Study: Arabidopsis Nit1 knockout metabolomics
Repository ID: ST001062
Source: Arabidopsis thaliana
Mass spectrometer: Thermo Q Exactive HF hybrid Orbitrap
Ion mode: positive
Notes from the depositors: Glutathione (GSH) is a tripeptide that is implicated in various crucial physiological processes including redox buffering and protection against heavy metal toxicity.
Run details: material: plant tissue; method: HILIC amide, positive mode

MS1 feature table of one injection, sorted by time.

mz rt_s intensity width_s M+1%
563.2972 183 1.0e6 2 29
100.1122 184 2.6e6 2 -
165.1277 184 1.4e6 5 -
123.0806 184 2.8e6 5 -
310.1500 184 2.2e6 15 -
432.2597 184 2.1e6 5 -
179.1433 184 2.0e6 5 13
128.1071 184 1.8e6 2 -
107.0856 184 9.2e5 7 -
180.1021 185 1.9e6 2 -
147.1170 185 1.1e6 5 -
122.0966 185 1.0e6 2 -
121.1014 185 9.3e5 6 -
270.2027 186 3.3e6 2 -
416.4332 186 2.9e6 2 -
105.4166 186 2.1e6 3 -
102.8216 186 2.1e6 3 -
103.8153 186 1.2e6 4 -
104.3997 186 1.2e6 2 -
108.1321 186 2.0e6 3 -
102.8207 186 1.7e6 4 -
104.1264 187 3.2e6 2 -
104.1121 187 5.2e6 4 -
104.1017 187 4.2e6 4 -
100.0759 187 7.0e6 4 -
180.0869 188 3.1e6 5 5
104.0888 188 1.3e6 3 -
133.0796 189 2.6e6 3 -
102.1028 189 1.7e6 2 -
85.0286 189 1.3e6 4 -
127.0392 189 1.2e6 11 -
506.2790 190 2.3e6 2 26
506.2062 190 1.7e6 2 23
473.1454 190 1.7e6 2 -
104.0572 190 1.2e6 2 -
74.0966 190 9.8e5 5 -
170.0814 190 8.2e5 5 -
412.1213 190 5.6e6 6 16
381.1146 190 4.9e6 6 15
170.1178 190 4.2e6 13 12
346.0775 190 3.9e6 6 13
88.0759 190 3.6e6 13 -
241.1436 190 3.3e6 4 13
242.0874 190 3.0e6 14 9
223.1333 190 2.4e6 6 14
373.1287 190 2.0e6 6 23
86.0966 190 1.9e6 2 -
426.1765 190 1.3e6 5 -
399.1263 190 1.2e6 5 -
169.0610 190 1.1e6 14 -
192.0506 190 9.5e5 8 -
88.5151 190 9.5e5 5 -
119.0527 191 2.9e6 5 7
92.0371 191 1.3e6 4 -
284.1134 191 1.0e6 6 -
178.0359 191 9.4e5 11 -
165.1276 191 1.8e6 6 11
167.0705 191 1.0e6 4 -
189.0397 191 9.0e5 14 -
144.1134 191 8.6e5 3 -
175.0604 192 6.0e6 5 -
176.0379 192 2.4e6 13 -
268.2639 192 2.4e6 2 21
210.0974 192 1.6e6 5 -
148.0509 192 1.2e6 6 -
97.0286 192 1.1e6 17 -
227.0664 192 1.1e6 10 -
172.0607 192 9.2e5 8 -
198.0877 192 8.8e5 6 -
139.0504 192 8.4e5 5 -
204.0871 192 1.1e6 8 -
145.0497 192 1.6e6 12 -
99.0919 193 1.8e6 2 -
240.1446 193 3.5e6 9 -
99.0806 193 9.2e5 6 -
223.1181 194 1.5e6 9 -
193.0863 194 1.0e6 8 -
340.0525 194 7.4e6 8 12
163.0756 194 1.1e6 7 -
114.1028 194 9.1e5 3 -
453.1731 195 2.6e6 3 22
83.0857 195 3.8e6 3 -
486.3068 195 3.5e6 3 31
486.2341 195 6.6e6 3 25
196.0972 195 1.4e6 3 -
129.1024 196 4.6e6 8 -
418.2078 196 3.1e6 10 20
174.1029 196 2.9e6 3 11
319.2231 196 1.4e6 2 -
366.2128 196 1.1e6 11 20
137.0599 196 8.5e5 8 -
83.0605 196 4.1e6 3 -
130.0653 196 1.5e6 4 -
286.2746 196 1.4e6 3 -
371.2071 196 1.1e6 11 26
103.0755 196 9.6e5 5 -
200.0920 196 9.5e5 7 -
69.0449 198 6.3e6 3 5
191.1432 198 3.2e6 11 16
129.1024 198 5.0e6 4 7
